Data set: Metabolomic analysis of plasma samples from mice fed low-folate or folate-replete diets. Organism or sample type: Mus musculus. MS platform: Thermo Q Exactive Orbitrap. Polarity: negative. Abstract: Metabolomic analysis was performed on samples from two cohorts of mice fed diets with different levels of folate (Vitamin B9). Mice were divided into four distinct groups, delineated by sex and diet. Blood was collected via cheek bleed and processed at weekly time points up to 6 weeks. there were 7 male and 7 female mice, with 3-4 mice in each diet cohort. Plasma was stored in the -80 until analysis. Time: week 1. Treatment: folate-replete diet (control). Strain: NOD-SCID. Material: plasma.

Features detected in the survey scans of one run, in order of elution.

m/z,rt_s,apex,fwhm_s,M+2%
188.039,131,2.0e5,6,-
301.121,131,1.7e5,5,-
153.092,131,1.4e5,13,-
244.156,131,1.2e5,8,-
227.087,131,1.2e5,5,-
246.208,131,9.7e4,10,-
305.176,131,9.4e4,7,-
188.011,131,8.5e4,10,-
327.219,131,7.6e4,7,-
155.072,131,7.1e4,22,-
211.098,131,7.0e4,17,-
269.176,132,5.0e5,5,-
246.099,132,4.7e5,5,-
163.040,132,3.8e5,12,-
491.339,132,3.7e5,6,-
190.145,132,3.6e5,7,-
258.172,132,3.4e5,10,-
127.077,132,3.2e5,7,-
380.258,132,3.1e5,8,-
179.035,132,2.9e5,5,-
185.028,132,2.9e5,10,-
99.009,132,2.8e5,5,-
142.070,132,2.6e5,5,-
279.161,132,2.6e5,3,-
229.156,132,2.5e5,8,-
237.134,132,2.4e5,3,-
207.013,132,2.3e5,13,-
273.171,132,2.1e5,6,-
149.061,132,2.1e5,5,-
227.129,132,2.0e5,7,-
182.046,132,2.0e5,14,-
347.136,132,2.0e5,6,-
189.114,132,1.8e5,6,-
271.192,132,1.8e5,5,-
279.102,132,1.6e5,5,-
219.124,132,1.6e5,7,-
285.171,132,1.5e5,9,-
166.052,132,1.5e5,16,-
299.187,132,1.4e5,12,-
313.087,132,1.4e5,3,-
312.113,132,1.3e5,5,-
171.067,132,1.3e5,20,-
271.156,132,1.3e5,6,-
619.554,132,1.3e5,8,-
154.088,132,1.2e5,13,-
325.203,132,1.2e5,9,-
185.082,132,1.2e5,21,-
199.098,132,1.1e5,14,-
213.114,132,1.1e5,5,-
505.317,132,1.0e5,8,-
91.055,132,1.0e5,10,-
489.323,132,9.9e4,6,-
213.077,132,8.9e4,17,-
113.025,132,8.7e4,8,-
211.171,132,8.5e4,5,-
91.789,132,8.0e4,6,-
171.050,133,4.4e5,7,-
267.161,133,4.1e5,6,-
277.112,133,3.5e5,6,-
429.178,133,3.5e5,6,-
298.167,133,2.5e5,5,-
329.031,133,2.1e5,10,-
400.199,133,1.9e5,5,-
319.123,133,1.8e5,12,-
200.057,133,1.3e5,5,-
410.196,133,1.1e5,7,-
673.486,133,9.9e4,60,-
121.077,133,9.9e4,9,-
261.135,133,9.6e4,9,-
202.109,135,4.0e5,17,-
321.148,135,2.8e5,10,-
164.072,135,1.4e5,21,-
193.051,135,7.7e4,9,-
152.036,135,6.3e4,119,-
328.123,136,1.6e5,8,-
201.077,136,7.8e4,36,-
213.187,136,5.9e4,46,-
140.072,138,8.5e4,12,-
203.093,138,5.3e4,34,-
105.056,139,4.6e4,15,-
91.290,139,3.8e4,84,-
91.065,140,8.1e4,5,-
774.549,140,5.3e4,33,-
206.079,140,4.3e4,12,-
199.008,142,1.1e5,15,-
232.024,142,1.0e5,14,-
93.621,142,8.8e4,6,-
143.916,142,5.6e4,45,-
788.552,142,5.1e4,61,-
96.287,142,4.8e4,5,-
790.544,142,4.1e4,10,-
184.098,143,5.3e4,30,-
754.545,143,4.2e4,7,-
125.900,144,1.7e5,20,-
213.964,144,5.3e4,10,-
172.984,145,1.5e5,6,-
146.025,145,1.5e5,23,-
251.129,145,9.3e4,49,-
136.017,145,5.1e4,14,-
142.051,145,4.3e4,8,-
131.072,146,4.6e5,6,-
93.035,146,2.8e5,12,-
130.088,146,1.4e5,33,-
203.002,146,1.3e5,13,-
79.957,146,1.0e5,26,-
93.621,146,9.4e4,15,-
172.998,146,8.9e4,9,-
816.581,146,5.3e4,37,-
96.288,146,4.8e4,28,-
172.931,146,4.5e4,8,-
91.066,147,7.8e4,29,-
296.086,147,4.1e4,8,-
149.001,149,2.1e5,15,-
173.991,149,1.6e5,14,-
181.088,149,8.1e4,49,-
871.662,149,3.8e4,11,-
137.025,150,3.0e5,15,-
92.984,150,2.6e5,30,-
188.003,150,9.8e4,13,-
167.083,150,8.5e4,14,-
125.061,150,6.1e4,33,-
95.025,150,4.1e4,198,-
171.013,151,1.3e5,14,-
180.034,151,4.9e4,12,-
785.593,151,4.0e4,9,-
808.591,152,4.5e4,14,-
76.970,153,4.5e5,83,-
125.900,153,1.4e5,15,-
116.929,153,1.1e5,113,-
227.998,153,1.1e5,14,-
74.991,154,1.3e5,25,-
187.062,154,9.4e4,29,-
92.022,154,6.4e4,23,-
94.180,154,5.5e4,75,-
165.056,156,2.6e5,21,-
217.996,156,7.5e4,13,-
139.077,156,4.1e4,28,-
93.732,156,3.9e4,22,-
248.974,157,9.4e4,207,-
147.046,157,5.7e4,21,-
93.001,157,5.7e4,16,-
202.018,158,1.7e5,12,-
212.003,158,5.2e4,8,-
248.097,158,4.4e4,34,-
205.109,158,4.4e4,33,-
112.052,158,4.3e4,13,-
243.180,158,4.0e4,20,-
74.025,159,1.5e5,30,-
281.177,159,4.4e4,18,-
256.156,159,3.9e4,8,-
249.023,160,3.9e5,12,-
98.025,160,1.6e5,40,-
253.018,160,1.5e5,13,-
128.085,160,4.9e4,15,-
99.009,160,4.5e4,22,-
291.125,160,4.5e4,21,-
150.056,160,4.3e4,29,-
183.140,160,3.8e4,13,-
220.065,161,1.2e5,29,-
157.034,161,6.7e4,32,-
181.992,161,5.6e4,13,-
392.222,161,5.2e4,40,-
616.474,161,4.6e4,32,-
226.109,161,4.6e4,117,-
98.510,161,4.3e4,20,-
97.030,161,4.1e4,23,-
118.041,161,3.9e4,33,-
112.041,163,2.5e5,34,-
281.151,163,4.2e4,52,-
148.041,164,5.6e4,15,-
158.083,165,5.0e5,33,-
203.083,165,7.4e4,20,-
248.006,165,7.2e4,11,-
366.033,165,4.5e4,16,-
402.103,166,4.9e4,25,-
173.987,167,1.2e5,12,-
169.834,167,5.8e4,34,-
143.035,169,3.9e5,33,-
265.148,170,5.5e4,33,-
167.837,170,4.7e4,32,-
159.086,170,4.2e4,33,-
762.553,170,4.0e4,16,-
125.900,173,1.5e5,19,-
241.120,173,1.2e5,36,-
434.158,173,4.4e4,14,-
233.104,174,8.9e4,41,-
91.066,174,5.9e4,27,-
178.966,174,5.4e4,7,-
98.510,174,4.2e4,69,-
444.163,176,4.0e4,9,-
156.067,177,1.3e5,31,-
194.050,177,1.0e5,20,-
224.093,177,4.9e4,66,-
244.164,177,3.8e4,18,-
249.089,178,9.7e4,25,-
102.064,178,7.3e4,28,-
263.104,178,6.9e4,22,-
400.199,178,5.2e4,12,-
727.525,178,3.9e4,31,-
633.333,179,6.3e4,39,-
214.085,179,6.0e4,14,-
98.949,179,4.3e4,6,-
199.080,179,4.1e4,14,-
814.074,179,4.1e4,12,-
121.041,180,2.2e5,13,-
341.125,180,1.7e5,26,-
429.178,180,1.0e5,17,-
277.060,180,5.1e4,15,-
188.093,181,2.1e5,25,-
337.040,181,1.1e5,17,-
241.084,181,1.0e5,18,-
342.114,181,7.9e4,37,-
462.247,181,5.4e4,18,-
188.036,183,2.9e5,17,-
244.029,183,1.3e5,14,-
217.018,184,5.0e5,11,-
142.051,184,7.8e4,25,-
134.061,184,7.3e4,26,-
273.092,184,7.1e4,32,-
201.114,185,2.0e5,27,-
191.058,185,1.4e5,22,-
192.051,185,7.4e4,21,-
149.028,185,4.8e4,15,-
320.144,185,4.7e4,14,-
253.145,186,2.7e5,41,-
144.046,186,2.1e5,18,-
156.997,186,7.1e4,9,-
128.997,186,5.5e4,184,-
198.069,186,4.4e4,12,-
138.020,187,2.2e5,22,-
301.112,187,7.5e4,32,-
148.044,187,5.5e4,34,-
187.117,187,4.5e4,27,-
319.141,189,2.2e5,27,-
130.066,189,6.3e4,17,-
162.903,189,4.7e4,11,-
164.900,189,4.0e4,7,-
263.060,190,2.0e5,20,-
283.156,190,9.8e4,20,-
632.330,191,1.8e5,46,-
124.041,191,9.6e4,14,-
99.045,191,6.0e4,68,-
151.052,192,3.2e5,14,-
321.148,192,1.6e5,25,-
169.051,192,6.2e4,23,-
156.046,192,3.8e4,14,-
265.120,193,5.9e4,26,-
259.046,194,1.2e5,15,-
219.172,194,3.9e4,40,-
131.035,196,7.6e4,30,-
102.056,196,3.8e4,171,-
186.114,197,3.9e5,28,-
188.072,197,9.7e4,15,-
125.900,198,1.6e5,47,-
367.162,198,9.9e4,34,-
229.039,198,5.2e4,12,-
254.148,198,4.6e4,35,-
186.078,199,6.5e4,24,-
260.151,200,1.2e5,31,-
204.982,200,1.1e5,12,-
227.104,200,9.8e4,31,-
113.036,200,7.2e4,30,-
99.009,202,2.2e5,21,-
188.003,202,5.7e4,12,-
291.092,203,5.1e4,76,-
199.019,203,4.4e4,14,-
177.042,203,4.3e4,24,-
144.067,204,1.8e5,24,-
227.998,205,5.1e4,14,-
281.140,206,7.1e4,49,-
376.017,206,5.3e4,12,-
96.960,206,5.3e4,11,-
107.934,208,1.0e5,110,-
174.056,208,6.0e4,19,-
145.051,209,7.7e4,44,-
188.057,209,6.8e4,26,-
94.069,209,6.3e4,9,-
93.621,209,4.1e4,18,-
104.072,209,4.0e4,15,-
261.088,210,1.0e5,26,-
210.089,210,4.8e4,19,-
231.078,211,1.3e5,20,-
158.119,211,1.1e5,23,-
277.120,211,8.3e4,34,-
237.092,211,6.7e4,40,-
218.997,211,3.9e4,8,-
401.158,212,1.1e5,36,-
284.089,213,9.1e4,20,-
125.025,213,8.2e4,18,-
186.057,213,5.4e4,20,-
326.108,213,5.0e4,45,-
152.047,213,3.8e4,23,-
139.077,215,2.5e5,14,-
82.030,215,3.9e4,41,-
319.133,215,3.8e4,30,-
297.146,215,3.8e4,32,-
180.034,216,2.8e5,19,-
109.041,216,7.8e4,202,-
341.065,216,7.2e4,30,-
321.157,216,6.8e4,36,-
94.069,216,6.5e4,18,-
227.068,216,6.2e4,15,-
106.041,216,5.4e4,107,-
91.066,216,4.6e4,21,-
221.082,216,4.5e4,93,-
138.056,217,7.2e4,38,-
111.020,218,4.7e5,32,-
387.070,218,4.2e5,24,9
343.163,218,1.2e5,32,-
255.089,218,1.1e5,26,-
386.062,218,7.6e4,27,-
336.113,218,3.8e4,103,-
193.062,219,1.5e5,19,-
202.109,219,5.7e4,30,-
264.001,221,7.3e4,14,-
263.045,221,5.7e4,14,-
251.104,221,4.9e4,39,-
137.036,222,2.3e5,20,-
76.970,224,4.7e5,71,-
147.067,224,2.7e5,24,-
173.046,224,9.9e4,27,-
243.135,224,9.8e4,32,-
275.097,224,7.5e4,34,-
161.082,224,4.8e4,24,-
93.621,224,4.2e4,19,-
227.141,224,3.9e4,36,-
203.003,225,8.2e4,13,-
310.143,225,4.8e4,33,-
352.154,225,4.1e4,40,-
335.136,227,3.1e5,36,-
227.998,228,9.8e4,12,-
177.023,229,1.7e5,17,-
429.081,229,1.7e5,36,-
283.083,229,5.4e4,23,-
116.080,229,3.8e4,122,-
257.140,230,4.8e4,51,-
400.210,231,7.8e4,52,-
220.066,234,7.0e4,27,-
243.124,234,5.1e4,38,-
229.120,235,1.8e5,34,-
79.957,235,1.2e5,7,-
200.003,235,8.6e4,15,-
202.019,235,4.7e4,13,-
91.066,235,4.7e4,15,-
328.087,235,4.0e4,15,-
94.069,236,6.3e4,11,-
238.022,237,1.1e5,33,-
80.965,238,2.7e5,135,-
91.065,238,4.2e4,11,-
130.932,240,4.2e4,69,-
212.086,241,5.1e4,9,-
81.046,241,4.7e4,190,-
225.150,242,8.0e4,43,-
559.120,242,7.4e4,9,-
423.091,242,7.2e4,13,-
136.041,242,5.9e4,31,-
116.051,242,4.7e4,16,-
123.045,242,4.0e4,50,-
143.108,243,4.5e5,8,-
80.965,243,2.1e5,5,-
213.002,243,1.5e5,14,-
158.062,243,6.3e4,18,-
309.102,243,5.7e4,27,-
126.056,243,4.7e4,122,-
91.066,243,4.3e4,26,-
251.079,243,4.3e4,16,-
93.019,243,4.1e4,19,-
613.223,243,3.9e4,12,-
446.995,243,3.9e4,11,-
79.957,244,2.9e5,14,-
233.985,244,1.1e5,13,-
252.088,244,1.1e5,25,-
619.554,244,4.5e4,12,-
111.045,244,4.2e4,185,-
132.045,245,1.0e5,14,-
136.992,245,7.2e4,25,-
225.078,245,4.0e4,40,-
107.050,247,2.8e5,19,-
106.043,248,5.8e4,15,-
223.081,249,9.9e4,21,-
165.056,249,9.1e4,18,-
93.621,249,4.2e4,14,-
115.040,250,3.8e5,30,-
148.907,250,1.3e5,5,-
390.124,250,4.3e4,18,-
229.145,250,3.9e4,67,-
353.001,251,8.2e4,19,-
180.067,251,4.6e4,28,-
257.079,251,4.2e4,24,-
271.131,253,4.7e4,32,-
188.093,254,3.5e5,31,-
259.130,254,1.0e5,33,-
195.114,254,1.0e5,27,-
164.987,254,6.4e4,12,-
346.109,254,5.6e4,37,-
208.029,255,5.8e4,14,-
178.881,256,2.1e5,13,-
225.089,256,7.8e4,20,-
98.398,256,6.6e4,58,-
148.907,257,3.3e5,18,-
